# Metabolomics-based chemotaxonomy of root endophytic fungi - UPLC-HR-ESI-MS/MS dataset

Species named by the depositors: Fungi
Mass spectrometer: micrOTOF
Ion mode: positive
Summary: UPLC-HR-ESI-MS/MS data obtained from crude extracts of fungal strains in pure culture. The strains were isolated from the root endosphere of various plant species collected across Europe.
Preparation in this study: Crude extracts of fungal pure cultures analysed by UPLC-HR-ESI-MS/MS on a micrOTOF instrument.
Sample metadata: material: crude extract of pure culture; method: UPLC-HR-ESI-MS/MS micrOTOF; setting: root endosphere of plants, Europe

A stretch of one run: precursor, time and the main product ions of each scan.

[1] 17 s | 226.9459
strong (>30%): 97.9840 97.9903 100.9547 109.1020 127.0384 127.0742 128.9352 128.9424 129.0650 135.0714

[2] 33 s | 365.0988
strong (>30%): 133.1371 133.1444 166.0452 191.0827 203.0370 203.0460 214.0046 222.0787 298.1312 298.1422

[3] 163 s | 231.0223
strong (>30%): 95.0701 95.0763 95.0825 95.0887 96.0760 96.0822 103.0456 103.0520 109.0953 109.1019

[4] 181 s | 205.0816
strong (>30%): 95.0082 105.0278 105.0668 107.0420 120.0853 121.0756 133.0199 133.0711 151.0398 160.0604

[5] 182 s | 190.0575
strong (>30%): 103.0520 120.0505 121.0616
medium (5-30%): 107.1209 146.0780 155.9019

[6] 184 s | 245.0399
strong (>30%): 95.0454 131.0422 131.0495 131.0568 161.0583 161.0663 169.0210 169.0292 175.0602 175.0686

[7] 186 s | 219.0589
strong (>30%): 102.0551 103.0456 105.0733 130.0626 135.0787 144.0205
medium (5-30%): 104.0602 119.0436 147.0776 148.0497

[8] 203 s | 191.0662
strong (>30%): 98.0217 105.0668 107.0486 133.0198 137.0493 151.0320
medium (5-30%): 114.0864 123.0402 131.1004 132.9759

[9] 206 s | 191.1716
strong (>30%): 105.0343 107.0486 115.0449 118.0617 121.0686 125.0916 133.0125 151.0163
medium (5-30%): 98.9356 98.9419

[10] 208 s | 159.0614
strong (>30%): 105.0473 105.0538 105.0603
medium (5-30%): 105.0408

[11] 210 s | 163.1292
strong (>30%): 105.0668 131.0495

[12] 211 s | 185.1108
strong (>30%): 95.0639 95.0701 97.0245 97.0308 97.0433 97.0495 97.0558 102.1257 109.1019 109.1085
